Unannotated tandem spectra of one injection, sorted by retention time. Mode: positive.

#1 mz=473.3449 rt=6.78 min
BEGIN PEAKS
63.9258,103
129.9895,6
147.0687,5
439.8437,7
473.3446,999
END PEAKS

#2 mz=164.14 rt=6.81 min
BEGIN PEAKS
63.9915,17
71.9300,15
72.9376,192
90.9481,81
99.9482,14
113.9638,699
115.9430,18
131.9742,196
133.9537,16
164.1432,999
END PEAKS

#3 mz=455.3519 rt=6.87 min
BEGIN PEAKS
81.0702,37
95.0859,54
107.0856,84
109.1014,110
119.0855,135
121.1010,40
125.0598,38
133.1013,115
135.1167,132
147.1167,116
163.1484,100
175.1115,50
189.1636,657
203.1795,53
205.1590,40
207.1742,743
208.1783,88
215.1427,170
229.1584,999
229.1802,47
230.1613,105
231.1748,147
233.1536,307
243.1743,43
247.1689,413
283.2065,43
437.3408,272
438.3445,41
END PEAKS

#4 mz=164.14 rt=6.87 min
BEGIN PEAKS
72.9376,174
90.9481,79
99.9483,17
113.9638,690
115.9431,18
131.9742,191
133.9529,14
164.1432,999
END PEAKS

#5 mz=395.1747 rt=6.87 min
BEGIN PEAKS
57.0705,35
96.0811,31
98.0967,999
99.0998,32
182.1537,184
294.0903,21
311.1168,526
312.1190,37
395.1739,25
END PEAKS

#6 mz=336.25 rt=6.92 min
BEGIN PEAKS
131.0001,247
140.9845,213
155.0002,206
156.9962,172
157.0155,571
159.0111,460
167.0004,173
169.0158,277
170.9951,228
171.0112,272
172.9908,155
174.9901,711
175.9943,158
176.9851,574
177.0202,148
183.0311,155
185.0109,278
187.0063,290
189.0056,999
190.0090,272
191.0006,845
203.0211,201
205.0161,253
225.0214,133
225.0423,235
226.0462,199
227.0376,277
294.2044,223
END PEAKS

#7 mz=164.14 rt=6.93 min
BEGIN PEAKS
72.9376,217
89.9403,17
90.9481,78
99.9482,21
113.9639,792
114.9667,17
115.9430,23
131.9742,211
135.1039,17
140.9846,20
164.1433,999
END PEAKS

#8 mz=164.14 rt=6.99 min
BEGIN PEAKS
72.9376,195
90.9480,83
99.9484,22
113.9638,760
114.9654,15
115.9430,21
131.9742,186
133.9533,17
164.1432,999
END PEAKS

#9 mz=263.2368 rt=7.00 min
BEGIN PEAKS
55.0549,98
57.0706,127
63.8984,139
67.0548,682
69.0704,247
71.0861,95
79.0547,149
81.0703,999
83.0859,231
91.0546,95
93.0702,234
95.0859,927
97.1015,100
107.0858,166
109.1014,524
119.0856,113
121.1012,210
123.1169,259
133.1012,209
135.1167,131
137.1325,124
147.1167,149
149.1326,99
161.1325,144
163.1477,102
175.1477,101
245.2262,166
263.2366,207
END PEAKS

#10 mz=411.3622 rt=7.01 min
BEGIN PEAKS
63.9924,173
69.0705,107
81.0704,357
83.0857,77
93.0703,213
95.0859,999
105.0701,115
107.0858,571
109.1014,499
119.0857,270
121.1013,556
123.1170,202
133.1013,189
135.1168,340
147.1168,192
149.1326,490
159.1166,80
161.1325,270
163.1481,905
175.1482,311
177.1638,293
187.1477,141
189.1637,370
191.1793,203
201.1632,95
203.1795,310
231.2105,90
411.3625,102
END PEAKS

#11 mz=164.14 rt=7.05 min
BEGIN PEAKS
72.9377,217
90.9481,88
99.9484,20
113.9638,816
115.9431,23
131.9742,211
133.9534,22
164.1433,999
END PEAKS

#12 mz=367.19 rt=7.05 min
BEGIN PEAKS
57.0705,101
116.9720,687
116.9844,249
131.0001,308
139.9997,137
143.0000,118
145.0156,325
153.0208,72
155.0366,108
157.0157,228
158.9949,481
159.0314,143
162.9896,84
167.0363,124
170.9949,169
173.0107,867
174.9899,999
177.0055,614
181.0519,251
185.0106,240
187.0265,246
189.0055,993
191.0208,171
199.0261,192
203.0214,214
213.0423,94
303.1454,191
321.1571,101
END PEAKS

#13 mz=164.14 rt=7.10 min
BEGIN PEAKS
72.9376,226
90.9480,85
99.9482,21
113.9638,838
115.9430,20
131.9742,221
133.9535,18
154.9899,17
164.1432,999
END PEAKS

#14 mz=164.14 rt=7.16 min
BEGIN PEAKS
72.9376,212
90.9480,85
99.9483,20
113.9638,824
115.9431,18
131.9742,224
133.9533,17
164.1432,999
END PEAKS

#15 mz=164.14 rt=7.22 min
BEGIN PEAKS
72.9376,218
90.9480,89
99.9483,21
113.9638,836
115.9430,24
131.9741,237
133.9535,21
164.1432,999
END PEAKS

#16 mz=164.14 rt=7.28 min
BEGIN PEAKS
72.9377,209
90.9481,80
99.9484,18
113.9639,750
115.9432,18
131.9743,196
154.9906,15
164.1434,999
END PEAKS

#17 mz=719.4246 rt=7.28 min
BEGIN PEAKS
94.0265,6
163.0482,8
301.1769,9
344.2167,5
370.1985,70
441.2358,197
442.2393,27
719.4241,999
END PEAKS

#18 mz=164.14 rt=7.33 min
BEGIN PEAKS
72.9376,166
90.9481,72
99.9482,16
113.9638,664
115.9430,14
131.9742,176
133.9535,14
135.1042,14
164.1432,999
END PEAKS

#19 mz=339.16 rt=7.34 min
BEGIN PEAKS
132.9953,132
144.9958,110
155.0159,93
156.9956,118
159.0112,217
167.0163,97
169.0319,147
171.0113,250
172.9902,161
173.0265,165
174.9901,164
176.9852,538
181.0318,120
183.0464,87
185.0270,173
187.0060,331
188.9854,82
189.0054,217
190.0094,121
191.0007,999
201.0215,181
203.0011,158
205.0165,277
213.0225,118
217.0164,91
225.0226,86
227.0371,229
241.0528,97
END PEAKS

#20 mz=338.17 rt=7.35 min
BEGIN PEAKS
131.0001,162
140.9844,97
143.0002,123
153.0207,121
155.0002,111
157.0156,223
165.0205,122
167.0361,172
169.0158,224
170.9951,191
171.0311,176
172.9901,81
174.9898,534
176.9853,162
179.0363,97
181.0516,112
183.0314,152
185.0107,353
187.0062,118
189.0054,999
190.0091,116
191.0006,305
199.0261,148
201.0053,134
203.0212,243
211.0265,94
215.0207,80
225.0416,172
END PEAKS

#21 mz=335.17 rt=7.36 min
BEGIN PEAKS
55.9351,37
57.0705,42
70.9584,33
72.9377,96
79.0551,35
81.0704,117
90.9483,114
93.0703,33
95.0856,49
109.1012,35
128.9633,48
174.9898,46
189.0048,44
189.0361,49
201.0207,34
215.0522,50
237.0568,132
243.0661,52
255.0660,202
275.0732,91
277.0865,35
281.0999,46
283.1149,186
285.1298,89
329.1196,145
331.1355,506
333.1510,999
335.1668,617
END PEAKS

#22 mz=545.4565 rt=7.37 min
BEGIN PEAKS
57.0706,44
71.0861,42
85.1013,21
137.0594,27
145.0284,237
177.0546,999
178.0581,49
194.0571,50
195.0647,43
END PEAKS

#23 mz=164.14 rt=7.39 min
BEGIN PEAKS
72.9376,205
90.9480,86
99.9482,17
113.9638,822
115.9431,23
131.9742,204
133.9535,23
154.9902,19
164.1432,999
END PEAKS

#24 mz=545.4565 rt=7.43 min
BEGIN PEAKS
57.0705,39
71.0862,38
85.1014,25
137.0597,41
145.0282,202
177.0545,999
178.0584,46
194.0571,53
195.0652,42
END PEAKS

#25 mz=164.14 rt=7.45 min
BEGIN PEAKS
72.9377,187
90.9481,78
99.9483,17
113.9639,736
115.9431,17
131.9742,193
133.9535,17
154.9898,15
164.1433,999
END PEAKS

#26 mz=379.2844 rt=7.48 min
BEGIN PEAKS
55.0549,166
57.0341,71
57.0705,145
67.0548,762
69.0704,242
71.0860,25
79.0548,193
81.0703,999
83.0860,163
91.0546,105
93.0702,216
95.0858,894
97.0651,31
97.1014,123
105.0703,101
107.0858,194
109.1013,440
117.0545,59
119.0858,112
121.1013,192
123.1170,195
133.1014,109
135.1170,33
137.1327,32
147.1169,83
161.1329,37
175.1478,37
263.2365,28
END PEAKS

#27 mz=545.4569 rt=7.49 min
BEGIN PEAKS
57.0706,40
71.0860,32
85.1013,24
137.0598,34
145.0283,228
177.0545,999
178.0582,45
194.0575,45
195.0646,39
END PEAKS

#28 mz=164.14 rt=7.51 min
BEGIN PEAKS
72.9376,210
90.9480,84
99.9482,22
113.9637,759
115.9431,17
131.9741,199
133.9533,19
164.1431,999
END PEAKS

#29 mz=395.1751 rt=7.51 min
BEGIN PEAKS
57.0705,36
96.0809,25
98.0966,999
99.1000,27
182.1537,161
311.1167,519
312.1194,37
395.1727,27
END PEAKS

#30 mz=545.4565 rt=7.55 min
BEGIN PEAKS
57.0705,46
71.0861,37
137.0597,32
145.0284,236
177.0545,999
178.0578,45
194.0574,44
195.0651,43
END PEAKS

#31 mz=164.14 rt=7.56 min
BEGIN PEAKS
72.9376,210
90.9480,86
99.9482,23
113.9637,795
115.9430,19
131.9741,207
133.9533,19
154.9900,19
164.1431,999
END PEAKS

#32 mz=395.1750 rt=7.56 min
BEGIN PEAKS
57.0706,33
63.9511,60
69.0704,25
81.0702,25
95.0858,21
96.0810,26
98.0967,999
99.1002,33
159.1168,27
182.1537,173
311.1167,594
312.1202,43
395.1719,31
END PEAKS

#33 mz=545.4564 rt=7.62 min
BEGIN PEAKS
57.0706,38
71.0861,33
85.1015,26
137.0593,37
145.0283,212
177.0544,999
178.0581,46
194.0570,52
195.0644,38
END PEAKS

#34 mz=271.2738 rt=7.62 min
BEGIN PEAKS
57.0705,902
67.0548,21
71.0861,999
72.0893,27
95.0858,25
158.1534,101
170.1170,31
END PEAKS

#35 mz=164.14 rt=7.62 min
BEGIN PEAKS
72.9376,187
90.9480,76
99.9482,17
113.9638,699
115.9432,17
131.9741,177
133.9535,17
164.1432,999
END PEAKS

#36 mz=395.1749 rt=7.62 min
BEGIN PEAKS
57.0705,44
69.0704,20
81.0702,25
95.0855,26
96.0810,28
98.0967,999
99.0998,27
147.1167,22
182.1538,172
294.0903,21
311.1168,519
312.1201,43
395.1750,24
END PEAKS

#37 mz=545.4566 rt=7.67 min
BEGIN PEAKS
57.0707,43
71.0860,31
85.1015,20
137.0599,43
145.0283,230
177.0545,999
178.0582,50
194.0572,35
195.0648,34
END PEAKS

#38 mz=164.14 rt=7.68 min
BEGIN PEAKS
72.9376,154
90.9480,66
99.9482,14
113.9638,611
115.9430,14
131.9742,145
133.9532,13
135.1041,16
154.9901,14
164.1432,999
END PEAKS

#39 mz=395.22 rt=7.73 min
BEGIN PEAKS
57.0705,28
96.0812,28
98.0967,999
99.0999,27
116.9721,96
116.9843,45
131.0001,41
143.0000,30
145.0157,57
157.0159,36
158.9949,94
167.0367,27
170.9950,42
173.0106,153
174.9899,180
177.0056,96
181.0518,41
182.1538,158
185.0104,44
187.0261,41
189.0054,176
191.0207,33
195.0679,30
199.0263,43
203.0212,45
209.0833,27
311.1170,512
312.1204,41
END PEAKS

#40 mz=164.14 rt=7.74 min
BEGIN PEAKS
72.9376,226
90.9480,79
99.9482,21
113.9638,816
115.9430,22
131.9741,200
133.9534,20
154.9899,19
164.1432,999
END PEAKS

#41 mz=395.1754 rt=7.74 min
BEGIN PEAKS
57.0705,37
98.0967,999
116.9720,141
116.9844,73
131.0001,80
140.0002,32
143.0001,37
145.0155,87
157.0156,53
158.9947,147
167.0361,49
170.9947,65
173.0105,243
174.9898,274
177.0054,166
181.0519,65
182.1537,163
185.0105,96
187.0262,73
189.0053,287
191.0210,55
195.0674,43
199.0261,74
203.0209,84
209.0831,46
213.0422,37
311.1169,527
312.1194,39
END PEAKS

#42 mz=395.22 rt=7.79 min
BEGIN PEAKS
57.0704,34
98.0967,999
99.1000,33
116.9721,65
116.9844,41
131.0003,28
145.0154,33
157.0161,22
158.9949,58
167.0361,21
170.9951,25
173.0107,105
174.9898,111
177.0055,55
181.0521,28
182.1538,177
185.0111,38
187.0259,28
189.0055,116
195.0676,23
199.0263,32
203.0212,35
294.0899,25
311.1170,512
312.1196,48
END PEAKS

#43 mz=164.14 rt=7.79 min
BEGIN PEAKS
72.9376,248
90.9480,94
99.9482,21
113.9638,905
115.9430,23
131.9741,215
133.9534,21
164.1432,999
END PEAKS

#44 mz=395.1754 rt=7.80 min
BEGIN PEAKS
57.0705,31
81.0703,21
85.0654,21
96.0811,26
98.0967,999
99.0999,29
116.9720,42
116.9847,28
145.0156,25
158.9946,48
173.0105,83
174.9899,85
177.0055,56
182.1537,145
185.0103,27
187.0258,24
189.0054,110
199.0259,23
203.0209,27
294.0903,25
311.1168,554
312.1198,44
395.1746,28
END PEAKS

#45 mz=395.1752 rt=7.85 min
BEGIN PEAKS
57.0705,34
95.0859,21
96.0813,26
98.0968,999
99.0999,32
116.9722,21
173.0108,26
174.9898,30
177.0056,23
182.1539,170
189.0053,36
294.0898,24
311.1171,527
312.1192,43
395.1727,24
END PEAKS

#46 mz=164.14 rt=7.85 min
BEGIN PEAKS
72.9377,265
90.9481,87
99.9484,23
113.9639,993
115.9432,26
131.9743,208
164.1434,999
END PEAKS

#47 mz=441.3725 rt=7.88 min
BEGIN PEAKS
55.0548,126
57.0705,402
67.0547,123
69.0703,336
81.0704,512
83.0858,230
93.0702,269
95.0859,999
105.0700,114
107.0857,358
109.1014,822
111.1171,118
119.0854,314
121.1011,467
123.1169,415
133.1010,291
135.1170,414
137.1325,303
147.1164,218
149.1324,308
159.1167,241
161.1322,224
163.1474,126
173.1326,130
175.1482,131
189.1634,306
191.1794,265
205.1952,120
END PEAKS

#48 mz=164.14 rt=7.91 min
BEGIN PEAKS
72.9377,226
90.9481,80
99.9484,22
113.9639,846
115.9431,23
131.9743,196
133.9537,17
164.1434,999
END PEAKS

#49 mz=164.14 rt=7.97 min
BEGIN PEAKS
72.9377,157
90.9481,52
99.9483,15
113.9639,586
115.9432,18
122.0715,13
131.9742,135
135.1046,14
164.1433,999
END PEAKS

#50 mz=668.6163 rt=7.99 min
BEGIN PEAKS
57.0705,44
60.0450,140
69.0704,22
71.0859,39
81.0703,34
83.0857,30
85.1015,31
95.0857,48
283.2626,999
284.2657,68
311.2939,861
312.2975,78
END PEAKS

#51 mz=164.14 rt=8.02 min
BEGIN PEAKS
72.9377,132
81.0452,10
90.9481,48
113.9639,494
115.9430,14
122.0713,15
131.9742,109
133.9535,10
135.1044,14
164.1433,999
END PEAKS

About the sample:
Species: Euphorbiaceae
Acquired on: Q-Exactive Plus
Preparation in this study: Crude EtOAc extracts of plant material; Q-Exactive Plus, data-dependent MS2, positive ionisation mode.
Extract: ethyl acetate
Method: Q-Exactive Plus, ddMS2, positive mode
Setting: New Caledonia
Material: plant crude extract
Dataset: New Caledonian Euphorbiaceae part1
Tags: euphorbiaceae, new-caledonia
MassIVE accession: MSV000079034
